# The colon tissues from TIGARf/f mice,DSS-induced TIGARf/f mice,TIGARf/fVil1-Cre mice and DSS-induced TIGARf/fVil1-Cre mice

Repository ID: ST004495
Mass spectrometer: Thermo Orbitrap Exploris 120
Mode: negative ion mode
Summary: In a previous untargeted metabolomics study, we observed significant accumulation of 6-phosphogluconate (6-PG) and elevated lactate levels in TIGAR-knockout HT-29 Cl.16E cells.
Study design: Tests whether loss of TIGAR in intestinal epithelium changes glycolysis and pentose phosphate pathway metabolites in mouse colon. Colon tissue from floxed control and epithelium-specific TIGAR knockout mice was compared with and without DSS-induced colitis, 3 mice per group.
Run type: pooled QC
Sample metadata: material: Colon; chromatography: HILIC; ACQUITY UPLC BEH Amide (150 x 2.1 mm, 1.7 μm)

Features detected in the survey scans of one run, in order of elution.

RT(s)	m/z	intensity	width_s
61	461.1587	2.0e5	3
61	322.2388	2.0e5	1
61	358.2959	1.6e5	1
61	125.0972	1.4e5	1
62	241.0871	9.1e5	2
62	323.1687	4.7e5	6
62	213.0153	3.8e5	5
62	557.3362	2.3e5	2
62	155.0714	2.2e5	2
62	161.0357	1.9e5	2
62	152.0353	8.5e5	2
62	243.1027	7.1e5	2
62	385.1651	6.1e5	3
62	373.0446	4.1e5	6
62	397.2591	3.7e5	1
62	534.1983	3.1e5	1
62	351.1216	1.7e5	1
62	102.9860	1.5e5	1
62	166.0404	4.8e5	1
62	379.2485	4.3e5	2
62	377.1391	2.3e5	1
62	339.3264	2.2e5	4
62	271.1551	2.2e5	2
62	735.3040	2.0e5	2
62	184.0103	1.8e5	7
62	116.9725	1.8e5	5
62	241.0479	1.8e5	1
62	150.0092	1.5e5	1
62	72.5896	1.5e5	1
63	697.1773	1.0e6	1
63	317.1611	6.6e5	2
63	680.1621	4.0e5	1
63	700.1519	3.6e5	1
63	459.2020	3.4e5	2
63	479.2834	3.4e5	2
63	669.4370	2.9e5	2
63	144.8664	2.7e5	5
63	291.0909	2.5e5	2
63	149.0609	2.3e5	3
63	673.1328	2.0e5	1
63	135.9533	2.0e5	2
63	146.8634	1.9e5	5
63	602.0882	1.8e5	1
63	339.2897	1.7e5	2
63	449.1733	1.3e6	1
63	529.3047	8.2e5	2
63	233.9714	6.8e5	1
63	216.8804	5.0e5	8
63	172.9579	3.6e5	6
63	190.8592	2.9e5	3
63	281.1430	2.7e5	2
63	240.1031	2.6e5	2
63	276.9432	2.4e5	5
63	299.0063	2.3e5	6
63	442.2913	2.1e5	5
63	516.1571	1.8e5	1
63	439.3174	1.8e5	5
63	440.9487	1.7e5	4
63	170.0282	1.7e5	1
63	201.0668	1.6e5	3
63	168.8363	1.5e5	5
63	176.0717	1.5e5	3
63	411.3177	1.5e5	7
63	173.8824	1.5e5	5
63	185.1547	3.8e5	3
63	467.3489	3.1e5	7
63	179.0238	2.6e5	3
63	154.0146	2.5e5	1
63	435.1514	2.3e5	1
63	469.0291	1.6e5	5
63	225.9268	3.0e5	8
63	227.1077	2.1e5	1
63	367.0328	1.6e5	2
64	428.1706	5.1e5	1
64	421.1411	3.3e5	1
64	269.2122	1.7e5	6
64	489.2776	1.6e5	1
64	283.1105	7.3e5	1
64	283.1374	4.5e5	3
64	385.2355	3.6e5	2
64	475.2616	3.5e5	2
64	231.9435	3.4e5	7
64	333.1561	2.9e5	2
64	475.3427	2.4e5	2
64	559.2916	2.1e5	2
64	235.0828	1.7e5	2
64	144.0455	1.1e6	2
64	387.0257	4.4e5	6
64	515.3373	4.0e5	2
64	385.3107	3.3e5	2
64	168.0303	2.0e5	3
65	448.1739	7.2e5	2
65	428.1850	6.4e5	1
65	208.0728	4.3e5	2
65	421.1559	3.9e5	2
65	485.0772	3.7e5	1
65	387.3265	3.1e5	2
65	447.0638	1.6e5	1
65	501.3585	1.5e5	2
65	253.1431	1.2e6	4
65	365.3421	9.2e5	2
65	361.3115	5.6e5	2
65	488.1196	3.7e5	1
65	291.2330	2.7e5	1
65	328.7643	2.5e5	2
65	487.0742	2.4e5	1
65	430.3537	1.9e5	2
65	96.9601	1.9e5	3
65	219.9775	1.7e5	7
65	256.1168	1.7e5	3
65	481.0904	1.6e5	1
65	363.3263	1.1e6	2
65	324.1065	8.9e5	1
65	441.2986	8.7e5	2
65	439.2829	6.8e5	2
65	153.0227	6.4e5	2
65	101.0608	4.0e5	2
65	573.3319	3.4e5	2
65	351.3265	2.7e5	2
65	330.7620	2.6e5	1
65	225.0252	2.5e5	2
65	403.1344	1.9e5	1
65	523.3018	1.6e5	1
65	521.2861	1.6e5	1
65	487.1972	1.2e6	2
65	154.0635	7.2e5	2
65	343.1907	4.4e5	1
65	297.1133	3.8e5	1
65	167.1441	3.2e5	2
65	470.1815	3.2e5	1
65	217.9605	3.1e5	10
65	224.0272	3.0e5	2
65	182.0584	2.9e5	1
65	241.0869	2.2e5	1
66	403.2120	8.6e5	1
66	150.0019	4.7e5	1
66	415.2831	4.5e5	2
66	419.3140	4.4e5	1
66	577.2737	3.9e5	1
66	437.2669	3.8e5	2
66	209.9900	3.4e5	3
66	339.3269	3.3e5	2
66	593.3823	3.0e5	1
66	429.2409	1.2e6	1
66	396.2495	7.4e5	2
66	146.0248	5.7e5	2
66	498.2446	3.4e5	1
66	427.2519	3.0e5	1
66	323.2958	2.9e5	1
66	417.2986	2.6e5	2
66	489.2530	2.6e5	1
66	511.2442	2.6e5	1
66	148.0404	2.5e5	1
66	289.1688	2.5e5	1
66	507.2262	2.2e5	1
66	325.3110	2.1e5	1
66	297.2436	2.1e5	5
66	82.8166	2.0e5	1
66	135.9710	2.0e5	4
66	513.1747	1.5e5	1
66	316.1876	1.5e5	1
66	497.3281	1.5e5	1
66	269.1219	1.4e5	1
66	389.2226	6.0e5	1
66	661.5169	5.2e5	1
66	393.2987	4.9e5	1
66	392.2415	3.1e5	1
66	432.2158	2.7e5	1
66	286.0831	2.2e5	2
66	226.1812	1.9e5	2
66	399.2510	1.6e5	1
67	219.1059	1.1e6	2
67	469.2546	7.5e5	1
67	259.0835	5.7e5	1
67	319.2642	5.0e5	1
67	199.1703	3.8e5	2
67	213.1860	3.4e5	3
67	157.1234	2.8e5	8
67	253.2171	1.9e5	2
67	211.1704	1.4e5	1
67	403.2252	1.1e6	1
67	657.4858	1.1e6	1
67	370.2360	8.9e5	1
67	637.5176	8.7e5	1
67	401.2359	4.8e5	2
67	406.1997	3.1e5	1
67	251.0959	7.7e5	1
67	317.1612	5.1e5	2
67	293.2490	5.1e5	1
67	647.4441	5.0e5	2
67	75.8081	4.7e5	1
67	209.0204	2.1e5	3
67	368.2207	1.2e6	2
67	625.4597	9.7e5	1
67	366.2256	9.7e5	2
67	379.2252	9.4e5	2
67	129.0557	8.7e5	2
67	443.3558	7.4e5	1
67	373.0447	6.4e5	2
67	689.4729	6.2e5	1
